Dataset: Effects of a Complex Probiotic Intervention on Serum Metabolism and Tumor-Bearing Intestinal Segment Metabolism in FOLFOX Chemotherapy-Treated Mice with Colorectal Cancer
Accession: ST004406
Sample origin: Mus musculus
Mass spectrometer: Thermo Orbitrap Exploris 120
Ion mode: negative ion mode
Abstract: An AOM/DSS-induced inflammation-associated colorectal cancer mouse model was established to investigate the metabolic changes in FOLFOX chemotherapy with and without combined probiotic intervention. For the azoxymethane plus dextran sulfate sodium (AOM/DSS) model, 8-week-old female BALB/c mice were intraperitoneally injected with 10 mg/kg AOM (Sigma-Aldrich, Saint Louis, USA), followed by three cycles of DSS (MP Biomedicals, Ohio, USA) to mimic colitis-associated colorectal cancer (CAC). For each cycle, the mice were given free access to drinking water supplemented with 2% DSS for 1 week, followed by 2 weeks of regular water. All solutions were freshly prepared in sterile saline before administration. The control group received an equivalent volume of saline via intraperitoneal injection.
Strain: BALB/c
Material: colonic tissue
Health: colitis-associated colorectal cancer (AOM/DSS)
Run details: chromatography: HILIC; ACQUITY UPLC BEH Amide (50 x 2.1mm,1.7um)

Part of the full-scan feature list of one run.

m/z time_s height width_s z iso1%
361.003 229 1.6e5 5 - -
300.048 229 1.4e5 6 - -
372.025 229 1.2e5 10 - -
351.042 229 1.2e5 4 - -
339.020 229 1.1e5 4 - -
403.193 229 1.1e5 3 - -
443.007 229 1.0e5 3 - -
240.035 229 9.4e4 12 - -
369.066 229 9.4e4 3 - -
287.049 230 1.1e6 5 1 9
196.985 230 2.5e5 3 - -
355.040 230 1.8e5 2 - -
214.995 230 1.2e5 3 - -
358.010 230 1.1e5 6 - -
302.045 230 1.0e5 3 - -
251.988 230 6.5e5 8 1 7
318.017 230 5.6e5 6 1 10
214.033 230 5.0e5 7 - -
309.030 230 3.8e5 5 - -
382.099 230 3.6e5 3 - -
333.991 230 3.1e5 7 - -
331.012 230 3.1e5 5 - -
238.989 230 3.0e5 7 - -
288.032 230 2.1e5 6 - -
400.020 230 2.1e5 7 - -
318.058 230 1.9e5 6 - -
325.005 230 1.4e5 6 - -
303.023 230 1.4e5 5 - -
336.966 230 1.3e5 8 - -
229.997 230 1.2e5 9 - -
273.970 230 1.0e5 8 - -
428.989 230 1.0e5 5 - -
413.015 230 9.6e4 4 - -
217.991 231 5.3e5 8 - -
154.012 231 5.2e5 8 - -
71.014 231 2.4e5 12 - -
415.993 231 1.8e5 7 - -
346.986 231 1.7e5 6 1 23
320.992 231 1.6e5 7 - -
214.020 231 1.5e5 8 - -
